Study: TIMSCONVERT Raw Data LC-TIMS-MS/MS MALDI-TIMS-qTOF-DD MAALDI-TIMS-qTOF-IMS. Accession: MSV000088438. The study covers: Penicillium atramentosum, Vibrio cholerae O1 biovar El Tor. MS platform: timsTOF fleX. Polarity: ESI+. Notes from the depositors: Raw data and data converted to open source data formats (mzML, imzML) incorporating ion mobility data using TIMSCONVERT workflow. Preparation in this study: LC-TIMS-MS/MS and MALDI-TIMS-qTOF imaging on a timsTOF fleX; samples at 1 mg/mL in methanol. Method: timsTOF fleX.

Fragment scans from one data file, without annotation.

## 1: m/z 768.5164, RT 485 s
TALL at m/z 99.0836 101.0788 102.0630 102.0694 107.0738 109.0748 116.0843 116.0860 123.0929 129.0903 133.0870 133.0888 134.0915 147.1034 177.1147 233.1590 235.1443 261.1641 307.2296 308.7161 313.8825 416.9599 440.3010 459.2927 588.8893 661.7628 664.7012 768.5116.

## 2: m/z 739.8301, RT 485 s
TALL at m/z 101.0613 103.0761 103.0777 109.0764 115.0769 116.0826 116.0843 116.0860 117.0928 124.0820 124.0837 126.0702 129.0921 133.0870 133.0888 177.1147 285.1820 338.7443 373.2523 409.2770 416.2986 426.9544 446.3065 455.3085 470.6567 473.7953 733.4709 737.7269.

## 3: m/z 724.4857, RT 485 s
TALL at m/z 103.0761 103.0777 129.0921 131.0729 133.0870 133.0888 177.1147 197.1312 381.7632.
MEDIUM at m/z 101.0597 103.0793 116.0809 153.1030 159.1010 173.1206 206.1333 249.1745 314.7230 318.2257 365.7464 367.2500 376.9249 387.9292 474.3252 490.0160 516.3551 535.8547 582.8917.

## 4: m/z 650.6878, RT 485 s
TALL at m/z 102.0694 102.0710 103.0745 103.0777 109.0764 129.0939 130.0977 133.0870 147.1053 168.1110 177.1147 177.1168 323.7039 329.9546 336.9058 381.9454 383.0673 384.2435 388.4398 409.2675 446.2899 515.6838 554.6286 556.3754.
MEDIUM at m/z 297.2137 308.7161 396.4727 513.3181.

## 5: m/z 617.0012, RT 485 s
TALL at m/z 102.0694 109.0781 124.0820 133.0870 133.0888 177.1147 177.1168.
MEDIUM at m/z 102.0662 103.0761 103.0777 116.0843 129.0957 131.0711 131.0910 138.0993 147.1034 147.1053 153.1050 177.1126 191.1293 191.1315 205.1475 219.1444 220.1539 235.1564 308.9577 317.8706 337.2249.

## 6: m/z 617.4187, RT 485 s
TALL at m/z 101.0581 102.0694 103.0761 103.0777 131.0910 133.0833 133.0870 133.0888 138.0993 147.1034 177.1147 177.1168 250.1633 322.2214 331.7309 338.7298 349.0388 356.9153 362.2401 365.2328 369.7435 380.2672 405.0075 407.8716 424.4894 426.0145 474.3252 604.9230.

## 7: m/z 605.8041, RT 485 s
TALL at m/z 101.0597 101.0613 101.0629 102.0678 102.0710 103.0761 103.0777 109.0781 117.0945 124.0802 131.0892 131.0910 133.0851 133.0870 133.0888 133.0997 147.1053 153.1050 231.1606 316.2049 347.7292 362.2341 368.2440 380.7480 390.7729 392.7654 394.4646 603.8896.

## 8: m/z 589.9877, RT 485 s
TALL at m/z 103.0761 103.0777 109.0781 117.0928 127.0765 129.0921 133.0870 133.0888 177.1168 249.1720 271.1772 284.1928 294.8700 295.2038 301.1936 305.9596 307.8504 308.7022 316.2049 341.2327 372.2607 382.8446 389.7583 407.0805 429.2890 432.9507 491.1780 574.7216.

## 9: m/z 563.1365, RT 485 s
TALL at m/z 102.0694 130.0959 133.0870 191.1359 204.1370 211.1457 226.8132 250.2083 253.1590 264.8494 281.6915 284.1821 287.3530 292.7031 318.2201 331.2274 334.2108 370.7591 377.9257 388.7731 391.2760 394.9984 419.7914 424.7662 428.7816 431.7711 555.8649 556.3716.

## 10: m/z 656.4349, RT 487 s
TALL at m/z 103.0761 109.0748 109.0764 129.0921 129.0939 133.0870 133.0888 177.1147 191.1315 275.1864 298.2117 327.2247 328.8905 358.7357 383.2591 654.6962.
MEDIUM at m/z 147.1034 346.8987 351.9855 352.2435 355.2334 357.2467 418.2807 445.9694 460.5602 547.6910 573.7294 652.1876.

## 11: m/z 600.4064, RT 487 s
TALL at m/z 129.0939 131.0892 131.0910 133.0870 153.1050 177.1147 177.1168 254.8439 276.1887 279.6953 282.1691 285.7000 306.2001 308.2165 310.8772 333.9017 340.2205 345.7195 349.2248 359.9969 365.9973 368.9053 389.7677 398.7635 425.4830 458.9677 464.5468 488.3418.

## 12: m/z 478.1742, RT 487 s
TALL at m/z 177.1168 378.0855 378.0886 379.0879 379.0909 379.0940 379.0971 379.1002 447.1549 447.1583.
MEDIUM at m/z 138.0287 138.0324 171.0579 177.1210 181.0459 181.0969 221.0598 297.0829 350.0936 357.2049 362.0927 364.0560 379.0725 379.1125 380.0977 403.1270 447.1616 448.1613.

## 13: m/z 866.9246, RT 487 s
TALL at m/z 102.0678 124.0820 131.1091 133.0888 138.1012.
MEDIUM at m/z 101.0613 116.0860 117.0945 119.1072 124.0802 129.0903 133.0833 133.0870 135.1054 147.1034 156.0994 323.2122 332.2233 357.9191 388.2747 396.7591 417.2535 553.5721 626.7496 658.4052 661.4417 689.9728 744.1361.

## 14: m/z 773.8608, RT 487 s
TALL at m/z 102.0678 102.0694 103.0761 129.0921 133.0870 133.0888 147.1034 147.1053.
MEDIUM at m/z 99.0805 101.0613 103.0777 109.0748 129.0939 131.0910 133.0851 143.1097 177.1147 235.1564 262.8524 416.9534 426.2820 514.0237 526.8393 551.3436 680.4546 743.7051 762.9362 773.8567.

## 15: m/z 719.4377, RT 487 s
TALL at m/z 102.0678 102.0694 129.0921 133.0870 133.0888 147.1034 155.0646 317.2202 439.7938 485.3119 700.7530 717.1160 717.1456 717.4461 717.4715 717.4800.
MEDIUM at m/z 97.0679 103.0745 109.0797 158.0979 199.1309 363.2484 389.7646 456.0912 510.0366 560.0417 570.5807 717.4757.

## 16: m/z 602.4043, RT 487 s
TALL at m/z 101.0613 103.0761 103.0777 133.0870 133.0888 177.1105 177.1126 235.1588 366.2362.
MEDIUM at m/z 102.0694 102.0758 103.0745 109.0781 129.0921 129.0939 131.0892 133.0833 133.0906 147.1053 153.1050 175.1161 177.1168 279.1775 293.1981 295.9455 329.2144 357.8264 391.2542.

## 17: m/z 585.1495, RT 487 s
TALL at m/z 102.0694 109.0764 109.0781 129.0939 133.0851 133.0870 133.0888 133.0906 177.1147 256.1675 294.7045 304.9653 322.8884 328.2317 328.8876 336.2158 338.2355 342.8987 343.9236 359.2477 371.2278 376.2380 378.2637 389.9112 394.2512 412.2780 413.9322 489.0475.

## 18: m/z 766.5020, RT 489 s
TALL at m/z 101.0613 119.0727 131.0928 133.0870 133.0888 138.0993 143.0870 153.1069 177.1126 191.1315 271.1876 282.1744 282.1797 336.7318 348.9207 438.5056 454.3143 464.7989 564.1030 569.3773 586.3879 719.1614 744.5026 758.8431 759.8534 764.5128 764.5259 764.5390.

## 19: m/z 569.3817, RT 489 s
TALL at m/z 102.0678 109.0764 129.0903 133.0870 147.1034 155.1000 160.1131 168.1131 169.0857 175.1182 177.1168 191.1271 219.1444 221.1397 234.1446 253.1540 255.1720 258.8148 273.8563 280.1844 290.2049 293.1981 300.7029 305.2054 307.2130 359.2057 444.2924 527.3436.

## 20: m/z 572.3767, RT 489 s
TALL at m/z 129.0921 133.0870 133.0888 147.1034 177.1126.
MEDIUM at m/z 101.0613 103.0761 103.0777 124.0820 129.0903 131.0892 133.0851 133.0906 148.1056 177.1147 182.1255 191.1293 211.1457 235.1564 267.1587 275.1576 299.8540 339.6931 363.2454 372.7609 373.9792 403.6761 491.0064.

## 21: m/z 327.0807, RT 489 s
TALL at m/z 117.0586 135.0852 152.0645 184.8290 246.0315 308.0806 327.0760 327.0789 327.0818.
MEDIUM at m/z 175.0074 175.0178 184.8354 244.7887 244.7937 244.8481 280.8116.

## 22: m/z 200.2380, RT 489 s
TALL at m/z 200.2385 200.2407.
MEDIUM at m/z 116.1456 200.2363.

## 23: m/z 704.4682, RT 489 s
TALL at m/z 103.0761 124.0820 129.0921 133.0870 133.0888.
MEDIUM at m/z 101.0613 102.0678 102.0694 103.0793 109.0764 131.0892 131.0910 133.0833 133.0851 134.0915 139.0816 146.0950 147.1034 177.1147 177.1168 295.2065 307.7118 371.7670 448.2751 453.2977 501.7728 702.2263 702.2305.

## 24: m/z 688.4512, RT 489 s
TALL at m/z 103.0761 103.0777 109.0715 109.0764 109.0781 123.0929 124.0802 129.0957 133.0870 133.0888 138.0956 177.1147 197.1290 245.1647 311.1978 345.7577 349.9073 357.2527 377.2318 459.9805 548.7122 676.1126 680.4587 682.4512 686.1385 686.4739 686.4780 686.8134.

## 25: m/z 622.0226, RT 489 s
TALL at m/z 125.9939 177.0116 182.9732 281.1693 417.1890 425.2549 448.8507 622.0152 622.0270 622.0309.
MEDIUM at m/z 448.1914 521.6219 530.7202 531.7583 589.8484.

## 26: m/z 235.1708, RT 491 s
TALL at m/z 235.1710 235.1734.
MEDIUM at m/z 179.1077 179.1098 219.1398 235.1685.
SHORT at m/z 95.0514 105.0752 107.0476 107.0493 107.0509 108.0523 109.0665 122.0694 128.0653 128.0671 147.0823 179.1056 179.1119 180.1158 219.1328 219.1374.

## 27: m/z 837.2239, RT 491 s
TALL at m/z 101.0597 101.0613 103.0745 109.0748 109.0764 115.0769 117.0911 117.0945 124.0837 129.0921 131.0729 131.0928 131.1091 133.0851 133.0870 133.0888 133.0906 138.1012 146.0969 177.1189 432.2737 476.8271 573.3964 669.9345 732.4741 746.1074 826.5399 829.7687.

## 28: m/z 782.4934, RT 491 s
TALL at m/z 102.0678 102.0694 103.0745 103.0761 103.0777 129.0903 130.0635 133.0870 133.0888 147.1015 165.1045 191.1337 221.1397 231.1437 330.2216 332.8918 439.2869 528.8506 710.4664 775.4929 780.1602 780.1779 780.5089 780.5178 780.5222 780.5310 780.8445 780.8489.

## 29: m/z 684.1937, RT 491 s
TALL at m/z 101.0613 133.0870 133.0888.
MEDIUM at m/z 101.0629 102.0678 102.0694 102.0710 103.0777 103.0793 109.0764 109.0781 109.0797 116.0843 124.0820 124.0837 129.0921 129.0957 131.0729 131.1091 133.0851 133.0906 147.1034 147.1053 175.1370 177.1126 177.1147 293.1981 682.6907.

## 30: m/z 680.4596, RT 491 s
TALL at m/z 101.0597 129.0759 129.0939 133.0870 133.0888 138.0993 212.1320 227.1584 274.1859 336.2158 343.2411 356.8973 371.9254 372.9196 382.2635 401.2730 433.2961 433.7896 448.2751 448.5227 460.9706 473.3070 621.4241 627.1730 652.0948 675.9606 677.2020 677.4528.

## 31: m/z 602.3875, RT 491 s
TALL at m/z 102.0694 109.0748 124.0820 129.0921 129.0939 133.0870 133.0888 133.0906 147.1034 160.1131 168.1110 177.1147 177.1168 235.1564 350.2296.
MEDIUM at m/z 103.0777 109.0764 124.0855 146.0950 148.1056 178.1193 191.1315 245.8258 297.1756 330.8795 390.7635 398.2651 399.2591.

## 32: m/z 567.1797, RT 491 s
TALL at m/z 101.0597 101.0613 102.0694 102.0710 103.0777 116.0843 129.0939 133.0851 133.0870 133.0888 133.0906 147.1034 147.1053 175.1161 177.1147 227.1632 235.1564 527.3400 560.3709.
MEDIUM at m/z 147.0995 147.1072 178.1172 248.1653 254.1758 268.8480 271.1850 308.2165 329.7278.

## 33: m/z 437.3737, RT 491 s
TALL at m/z 95.0853 95.0868 105.0719 107.0853 109.1028 123.1175 133.1034 145.1016 185.0955 244.1019 303.2347 378.1131 386.3155 402.3374 402.3405 402.3437 403.3428 420.3452 420.3517 437.3713 437.3746 437.3779.
MEDIUM at m/z 95.0498 129.0723 131.0910 314.1737 367.2984 421.3501.

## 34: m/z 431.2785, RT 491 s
TALL at m/z 107.0869 109.1012 119.0779 123.1105 133.0979 135.1182 149.1324 151.0393 161.0985 193.0918 207.1783 211.1021 220.1070 225.1148 229.1826 229.1922 229.1970 251.1290 305.1116 320.1936 381.2477 395.2402 413.2701 413.2733 413.2766 431.2722 431.2787 431.2820.

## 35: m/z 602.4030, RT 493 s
TALL at m/z 102.0694 103.0745 103.0761 103.0777 109.0764 129.0957 133.0870 133.0888 133.0906 138.0974 159.1368 171.1013 177.1105 191.1315 221.1397 235.1613 262.1815 268.8635 309.7109 309.9362 312.8083 313.9525 327.6994 337.2307 342.7260 376.9004 442.2928 571.3662.

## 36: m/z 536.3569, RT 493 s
TALL at m/z 103.0793 109.0781 124.0820 133.0870 133.0888 133.0906 160.1111 178.1129 226.8085 233.8086 264.1786 266.8953 283.1362 293.2008 319.2160 342.2113 344.2402 349.8955 357.9041 364.7166 456.8137.
MEDIUM at m/z 96.0911 148.1113 175.1349 211.1457 249.1720 452.9680 496.8187.

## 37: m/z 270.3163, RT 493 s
TALL at m/z 270.3165 270.3191.
SHORT at m/z 149.1324 186.2281.

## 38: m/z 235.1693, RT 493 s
TALL at m/z 179.1098 235.1685 235.1710.
MEDIUM at m/z 95.0514 103.0536 107.0493 109.0616 117.0705 129.1298 135.0466 179.1034 179.1056 179.1077 180.1115 180.1179.

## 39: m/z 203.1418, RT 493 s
TALL at m/z 155.0862 155.0882 155.0921 170.1105 185.1342 203.1425 203.1448.
MEDIUM at m/z 115.0565 117.0688 117.0705 117.0723 117.0757 118.0781 128.0600 129.0705 129.0723 131.0837 141.0716 141.0734 142.0813 144.0944 153.0737 157.1020 170.1126 185.1320 185.1363 185.1385 186.1375.

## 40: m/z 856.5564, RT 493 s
TALL at m/z 103.0745 109.0781 129.0885 133.0870 499.9974 546.7336 586.7247.
MEDIUM at m/z 101.0613 102.0678 109.0764 113.0617 125.0026 129.0921 134.0879 155.1020 169.0261 169.0302 173.1164 216.1743 277.2034 381.9300 415.2772 558.8756 746.8846 824.5376 839.5021 839.5113 840.5097.

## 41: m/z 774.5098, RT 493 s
TALL at m/z 101.0597 102.0694 103.0777 109.0748 109.0764 124.0837 133.0870 133.0888 177.1147 235.1564.
MEDIUM at m/z 102.0678 103.0745 103.0761 109.0781 117.0911 129.0939 133.0851 133.0906 133.0924 147.1034 147.1053 153.1030 177.1126 231.1606 235.1588 412.9393 672.7843 772.7712.

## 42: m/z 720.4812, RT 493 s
TALL at m/z 102.0662 102.0678 103.0745 103.0761 103.0777 109.0764 109.0830 115.0769 117.0928 129.0921 133.0870 133.0888 177.1126 203.1268 282.1744 307.7062 323.8972 329.7278 337.9072 420.2901.
MEDIUM at m/z 101.0613 124.0802 124.0820 273.8615 352.7419 382.9374 423.2531 476.6650.

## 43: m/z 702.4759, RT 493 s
TALL at m/z 101.0613 102.0678 103.0761 103.0777 109.0764 116.0860 124.0820 129.0921 133.0870 133.0888 254.1809 374.7589 396.9984 398.7509 445.2989 478.5782 479.3149 494.3175 665.9280 698.9721 702.4775 702.4818.
MEDIUM at m/z 109.0781 264.1863 271.1772 394.2544 471.8058 617.4164.

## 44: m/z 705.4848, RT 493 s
TALL at m/z 109.0764 110.0391 133.0870 133.0888 140.0954 147.1053 166.0765 329.2173 343.2294 343.7448 358.2570 362.2461 363.9897 371.2552 374.2452 387.2509 392.4648 392.7497 402.9557 407.0167 408.8679 409.2738 514.3497 641.2208 673.1779 681.4030 699.7076 699.8038.

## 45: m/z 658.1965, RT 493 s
TALL at m/z 101.0613 102.0694 109.0764 116.0860 124.0837 133.0870 133.0888 235.1540 428.0359 656.4441.
MEDIUM at m/z 103.0761 124.0785 147.0995 344.7300 383.2653 393.8685 397.4676 409.7823 419.8852 429.6918 433.6974 435.0346 439.4956 445.4923 451.2678 534.3158 595.1528 655.1896.

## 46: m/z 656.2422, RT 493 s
TALL at m/z 101.0597 101.0613 102.0662 102.0694 127.0783 129.0939 131.0855 133.0851 133.0870 133.0888 147.1015 147.1034 147.1053 177.1147 197.1312 367.2560 654.1909.
MEDIUM at m/z 103.0761 103.0777 109.0781 134.0915 138.0993 168.1028 374.7620 374.9762 419.2961 445.3056 471.8127.

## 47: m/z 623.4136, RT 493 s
TALL at m/z 101.0613 102.0678 103.0745 103.0761 109.0764 109.0781 124.0820 129.0921 133.0870 133.0888 177.1126 177.1147 219.1421 344.7447.
MEDIUM at m/z 102.0694 147.1053 159.1030 160.1091 177.1168 256.8433 308.8771 331.7165 334.7223 341.2356 421.2593 427.7842 526.0887 559.1110.

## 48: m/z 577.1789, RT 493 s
TALL at m/z 101.0613 102.0678 102.0694 109.0781 129.0939 133.0851 133.0888 134.0897 147.1053 162.1089 167.1188 173.1227 177.1105 190.8061 248.8503 254.8363 255.1745 270.1815 279.1828 285.8602 290.9403 293.8641 306.2029 365.1966 374.9088 411.2615 455.9832 471.3048.

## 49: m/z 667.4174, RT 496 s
TALL at m/z 101.0597 109.0748 115.0769 124.0820 133.0851 133.0888 182.1255 375.2578 397.1117 463.7638 656.1081 665.4510.
MEDIUM at m/z 101.1248 324.8905 386.1198 405.0425 469.3035 598.8672.
SHORT at m/z 407.4472.

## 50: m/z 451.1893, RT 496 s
TALL at m/z 392.1549 392.1580 392.1611 392.1643 445.1055.
MEDIUM at m/z 392.1486 392.1768 393.1601 409.0948 410.0959 410.1663 410.1695 427.0981 427.1013 428.1634 429.0991.
SHORT at m/z 446.1230.

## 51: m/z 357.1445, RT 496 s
TALL at m/z 357.1482.
MEDIUM at m/z 227.1299 357.1422.
